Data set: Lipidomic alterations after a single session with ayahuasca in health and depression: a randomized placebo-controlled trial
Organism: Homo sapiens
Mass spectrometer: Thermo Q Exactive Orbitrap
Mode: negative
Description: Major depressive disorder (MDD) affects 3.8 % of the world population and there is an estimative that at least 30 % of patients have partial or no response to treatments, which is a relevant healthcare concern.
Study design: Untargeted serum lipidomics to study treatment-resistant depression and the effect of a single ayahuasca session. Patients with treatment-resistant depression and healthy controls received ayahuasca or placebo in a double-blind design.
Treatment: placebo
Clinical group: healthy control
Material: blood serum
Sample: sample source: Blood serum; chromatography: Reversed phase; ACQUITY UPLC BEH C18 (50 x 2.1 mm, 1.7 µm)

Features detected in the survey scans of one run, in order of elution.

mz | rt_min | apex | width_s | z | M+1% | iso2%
733.5508 | 9.79 | 1.6e5 | 8 | - | - | -
363.2027 | 9.79 | 1.0e5 | 11 | - | - | -
169.9288 | 9.80 | 3.9e5 | 48 | - | - | -
134.8651 | 9.80 | 1.4e5 | 15 | - | - | -
294.1792 | 9.80 | 1.0e5 | 9 | - | - | -
461.2401 | 9.80 | 9.7e4 | 11 | - | - | -
521.2780 | 9.80 | 8.0e4 | 6 | - | - | -
137.0275 | 9.81 | 4.4e5 | 17 | - | - | -
243.1602 | 9.81 | 1.4e5 | 15 | - | - | -
343.1762 | 9.81 | 1.2e5 | 18 | - | - | -
341.1965 | 9.81 | 1.2e5 | 9 | - | - | -
769.3185 | 9.81 | 1.1e5 | 4 | - | - | -
659.5496 | 9.81 | 9.7e4 | 4 | - | - | -
141.0113 | 9.82 | 2.6e5 | 13 | - | - | -
279.9182 | 9.82 | 2.5e5 | 4 | - | - | -
457.9990 | 9.82 | 1.8e5 | 41 | - | - | -
248.0801 | 9.82 | 1.7e5 | 18 | - | - | -
301.0108 | 9.82 | 1.6e5 | 12 | - | - | -
213.0155 | 9.82 | 1.5e5 | 16 | - | - | -
779.5904 | 9.82 | 1.5e5 | 11 | - | - | -
545.0159 | 9.82 | 1.3e5 | 13 | - | - | -
442.9799 | 9.82 | 1.2e5 | 10 | - | - | -
155.1078 | 9.82 | 1.2e5 | 8 | - | - | -
301.9808 | 9.82 | 1.1e5 | 9 | - | - | -
490.8734 | 9.82 | 1.1e5 | 4 | - | - | -
127.0765 | 9.82 | 1.0e5 | 9 | - | - | -
252.9787 | 9.84 | 1.7e5 | 15 | - | - | -
201.0205 | 9.84 | 1.2e5 | 11 | - | - | -
532.9826 | 9.84 | 1.1e5 | 6 | - | - | -
169.0170 | 9.84 | 1.1e5 | 7 | - | - | -
204.0265 | 9.84 | 1.0e5 | 5 | - | - | -
182.9886 | 9.84 | 9.7e4 | 16 | - | - | -
407.1871 | 9.84 | 9.5e4 | 9 | - | - | -
276.9314 | 9.85 | 1.7e5 | 4 | - | - | -
126.9051 | 9.85 | 1.6e5 | 46 | - | - | -
187.1342 | 9.85 | 1.2e5 | 7 | - | - | -
305.1609 | 9.85 | 1.1e5 | 6 | - | - | -
131.0713 | 9.85 | 1.1e5 | 12 | - | - | -
209.9342 | 9.85 | 9.7e4 | 6 | - | - | -
298.2470 | 9.86 | 1.2e5 | 16 | - | - | -
393.1713 | 9.86 | 1.1e5 | 16 | - | - | -
301.1295 | 9.86 | 1.1e5 | 3 | - | - | -
287.9117 | 9.87 | 1.6e5 | 14 | - | - | -
845.6757 | 9.87 | 1.4e5 | 7 | - | - | -
278.0007 | 9.87 | 1.4e5 | 9 | - | - | -
623.5627 | 9.87 | 1.3e5 | 6 | - | - | -
403.2336 | 9.87 | 1.2e5 | 10 | - | - | -
173.0819 | 9.87 | 1.1e5 | 16 | - | - | -
141.0921 | 9.87 | 1.0e5 | 7 | - | - | -
200.1738 | 9.88 | 1.7e5 | 6 | - | - | -
194.9888 | 9.88 | 1.2e5 | 20 | - | - | -
285.1347 | 9.88 | 7.7e4 | 6 | - | - | -
227.1654 | 9.90 | 1.7e5 | 54 | - | - | -
229.1443 | 9.90 | 1.5e5 | 32 | - | - | -
407.2654 | 9.90 | 1.3e5 | 7 | - | - | -
661.3476 | 9.90 | 1.1e5 | 17 | - | - | -
229.1080 | 9.90 | 9.5e4 | 5 | - | - | -
228.0452 | 9.91 | 2.4e5 | 16 | - | - | -
403.1972 | 9.91 | 1.8e5 | 25 | - | - | -
194.9281 | 9.91 | 1.2e5 | 23 | - | - | -
126.9872 | 9.91 | 1.2e5 | 5 | - | - | -
669.2589 | 9.91 | 1.1e5 | 4 | - | - | -
563.2845 | 9.92 | 1.7e5 | 25 | - | - | -
381.0335 | 9.92 | 1.3e5 | 7 | - | - | -
226.1452 | 9.92 | 1.2e5 | 6 | - | - | -
227.0927 | 9.92 | 1.2e5 | 5 | - | - | -
271.1919 | 9.92 | 1.1e5 | 4 | - | - | -
225.1136 | 9.92 | 1.1e5 | 6 | - | - | -
393.2677 | 9.92 | 9.8e4 | 6 | - | - | -
637.3059 | 9.93 | 1.7e5 | 18 | - | - | -
197.9633 | 9.93 | 1.6e5 | 9 | - | - | -
531.2844 | 9.93 | 1.4e5 | 7 | - | - | -
224.9930 | 9.93 | 1.3e5 | 22 | - | - | -
375.2029 | 9.93 | 1.2e5 | 13 | - | - | -
112.9824 | 9.93 | 1.0e5 | 4 | - | - | -
282.2522 | 9.93 | 9.9e4 | 7 | - | - | -
467.2864 | 9.94 | 2.1e5 | 7 | - | - | -
345.1557 | 9.94 | 1.6e5 | 20 | - | - | -
331.1764 | 9.94 | 1.4e5 | 15 | - | - | -
333.1555 | 9.94 | 1.3e5 | 10 | - | - | -
828.2828 | 9.94 | 1.3e5 | 4 | - | - | -
412.9505 | 9.94 | 1.2e5 | 15 | - | - | -
269.0134 | 9.94 | 1.2e5 | 15 | - | - | -
619.5678 | 9.94 | 1.1e5 | 10 | - | - | -
644.5584 | 9.96 | 3.8e5 | 9 | - | - | -
174.9925 | 9.96 | 1.6e5 | 9 | - | - | -
603.3067 | 9.96 | 1.6e5 | 17 | - | - | -
826.5607 | 9.96 | 1.5e5 | 10 | - | - | -
239.1289 | 9.96 | 1.4e5 | 8 | - | - | -
317.1972 | 9.96 | 1.3e5 | 6 | - | - | -
301.9806 | 9.96 | 1.0e5 | 4 | - | - | -
818.5908 | 9.96 | 1.0e5 | 3 | - | - | -
113.0608 | 9.96 | 9.8e4 | 12 | - | - | -
264.9462 | 9.96 | 9.3e4 | 7 | - | - | -
283.1918 | 9.97 | 1.4e5 | 7 | - | - | -
361.2235 | 9.97 | 1.3e5 | 6 | - | - | -
854.5931 | 9.97 | 1.3e5 | 7 | - | - | -
375.1663 | 9.97 | 1.3e5 | 15 | - | - | -
664.3811 | 9.98 | 2.1e5 | 12 | - | - | -
843.5873 | 9.98 | 1.5e5 | 7 | - | - | -
653.5838 | 9.99 | 2.9e5 | 8 | - | - | -
867.5963 | 9.99 | 1.7e5 | 12 | - | - | -
314.9157 | 9.99 | 1.4e5 | 7 | - | - | -
645.5523 | 10.01 | 3.0e5 | 8 | - | - | -
666.3192 | 10.01 | 1.8e5 | 16 | - | - | -
563.2846 | 10.02 | 2.0e5 | 6 | - | - | -
471.2824 | 10.02 | 1.3e5 | 11 | - | - | -
216.0046 | 10.02 | 1.1e5 | 9 | - | - | -
866.5917 | 10.03 | 2.8e5 | 23 | - | - | -
259.1188 | 10.03 | 1.4e5 | 7 | - | - | -
677.6083 | 10.03 | 1.2e5 | 7 | - | - | -
328.9592 | 10.04 | 1.8e5 | 31 | - | - | -
287.9119 | 10.04 | 1.4e5 | 9 | - | - | -
276.9430 | 10.05 | 1.3e5 | 7 | - | - | -
713.3016 | 10.05 | 1.2e5 | 6 | - | - | -
431.0301 | 10.07 | 2.5e5 | 5 | - | - | -
588.3291 | 10.07 | 2.2e5 | 6 | - | - | -
742.3377 | 10.07 | 2.0e5 | 4 | - | - | -
379.2523 | 10.07 | 1.3e5 | 27 | - | - | -
445.2439 | 10.07 | 1.1e5 | 4 | - | - | -
173.0819 | 10.08 | 1.7e5 | 6 | - | - | -
127.0401 | 10.08 | 1.6e5 | 25 | - | - | -
180.0667 | 10.08 | 1.5e5 | 53 | - | - | -
387.3300 | 10.08 | 1.5e5 | 5 | - | - | -
203.0299 | 10.08 | 1.4e5 | 14 | - | - | -
216.9890 | 10.09 | 1.9e5 | 25 | - | - | -
228.0455 | 10.10 | 2.9e5 | 14 | - | - | -
217.1082 | 10.10 | 2.0e5 | 21 | - | - | -
354.0139 | 10.10 | 1.8e5 | 47 | - | - | -
256.9460 | 10.10 | 1.7e5 | 25 | - | - | -
280.9743 | 10.10 | 1.4e5 | 12 | - | - | -
521.2783 | 10.11 | 1.7e5 | 4 | - | - | -
243.1602 | 10.11 | 1.6e5 | 14 | - | - | -
389.2182 | 10.11 | 1.3e5 | 4 | - | - | -
681.3021 | 10.12 | 2.8e5 | 7 | - | - | -
239.1289 | 10.12 | 2.5e5 | 13 | - | - | -
401.2183 | 10.12 | 2.5e5 | 32 | - | - | -
377.0039 | 10.12 | 2.5e5 | 26 | - | - | -
387.2028 | 10.12 | 2.3e5 | 24 | - | - | -
241.1447 | 10.12 | 2.0e5 | 41 | - | - | -
509.3160 | 10.12 | 1.9e5 | 4 | - | - | -
766.3426 | 10.12 | 1.9e5 | 16 | - | - | -
465.4313 | 10.12 | 1.9e5 | 11 | - | - | -
113.0609 | 10.12 | 1.6e5 | 8 | - | - | -
473.2807 | 10.12 | 1.6e5 | 6 | - | - | -
459.2604 | 10.12 | 1.6e5 | 17 | - | - | -
561.3261 | 10.14 | 4.0e5 | 16 | - | - | -
319.0336 | 10.14 | 3.7e5 | 4 | - | - | -
287.0447 | 10.14 | 3.2e5 | 11 | - | - | -
646.3308 | 10.14 | 2.5e5 | 6 | - | - | -
178.1238 | 10.14 | 2.4e5 | 17 | - | - | -
363.0428 | 10.14 | 2.0e5 | 23 | - | - | -
403.2340 | 10.14 | 2.0e5 | 9 | - | - | -
415.1981 | 10.14 | 2.0e5 | 12 | - | - | -
619.3499 | 10.14 | 1.9e5 | 4 | - | - | -
211.1341 | 10.14 | 1.7e5 | 9 | - | - | -
361.1871 | 10.14 | 1.6e5 | 17 | - | - | -
359.2078 | 10.14 | 1.6e5 | 4 | - | - | -
567.3781 | 10.14 | 1.5e5 | 6 | - | - | -
229.0447 | 10.14 | 1.5e5 | 7 | - | - | -
173.0456 | 10.14 | 1.3e5 | 4 | - | - | -
767.2864 | 10.15 | 3.3e5 | 7 | - | - | -
359.1714 | 10.15 | 3.1e5 | 20 | - | - | -
168.0197 | 10.15 | 2.3e5 | 22 | - | - | -
531.2840 | 10.15 | 2.2e5 | 11 | - | - | -
389.1820 | 10.15 | 2.1e5 | 20 | - | - | -
341.1964 | 10.15 | 1.9e5 | 10 | - | - | -
257.1033 | 10.15 | 1.8e5 | 30 | - | - | -
343.1761 | 10.15 | 1.6e5 | 10 | - | - | -
828.2823 | 10.16 | 2.8e5 | 20 | 1 | 74 | -
243.1238 | 10.16 | 2.2e5 | 27 | - | - | -
689.3090 | 10.16 | 2.1e5 | 14 | - | - | -
172.1425 | 10.16 | 2.0e5 | 33 | - | - | -
327.2542 | 10.16 | 1.9e5 | 23 | - | - | -
359.0841 | 10.16 | 1.7e5 | 7 | - | - | -
487.2905 | 10.16 | 1.6e5 | 8 | - | - | -
347.1714 | 10.16 | 1.5e5 | 4 | - | - | -
669.2586 | 10.16 | 1.4e5 | 8 | - | - | -
431.2288 | 10.17 | 1.9e5 | 27 | - | - | -
562.2891 | 10.17 | 1.9e5 | 31 | - | - | -
294.1795 | 10.17 | 1.8e5 | 12 | - | - | -
490.2510 | 10.17 | 1.5e5 | 11 | - | - | -
192.1395 | 10.19 | 2.4e5 | 19 | - | - | -
345.1555 | 10.19 | 2.4e5 | 7 | - | - | -
431.0303 | 10.19 | 2.1e5 | 15 | - | - | -
234.1581 | 10.19 | 2.0e5 | 31 | - | - | -
201.0769 | 10.19 | 2.0e5 | 9 | - | - | -
448.3359 | 10.19 | 2.0e5 | 6 | - | - | -
141.0243 | 10.19 | 1.6e5 | 6 | - | - | -
157.0507 | 10.19 | 1.5e5 | 5 | - | - | -
217.0170 | 10.19 | 1.5e5 | 6 | - | - | -
621.5827 | 10.20 | 4.1e5 | 12 | - | - | -
301.1659 | 10.20 | 2.4e5 | 17 | - | - | -
271.2282 | 10.20 | 2.3e5 | 7 | - | - | -
315.1812 | 10.20 | 1.7e5 | 7 | - | - | -
686.5690 | 10.20 | 1.4e5 | 5 | - | - | -
409.4053 | 10.21 | 3.0e5 | 30 | - | - | -
202.0296 | 10.21 | 2.5e5 | 11 | - | - | -
644.3578 | 10.21 | 2.1e5 | 16 | - | - | -
300.2627 | 10.21 | 2.0e5 | 25 | - | - | -
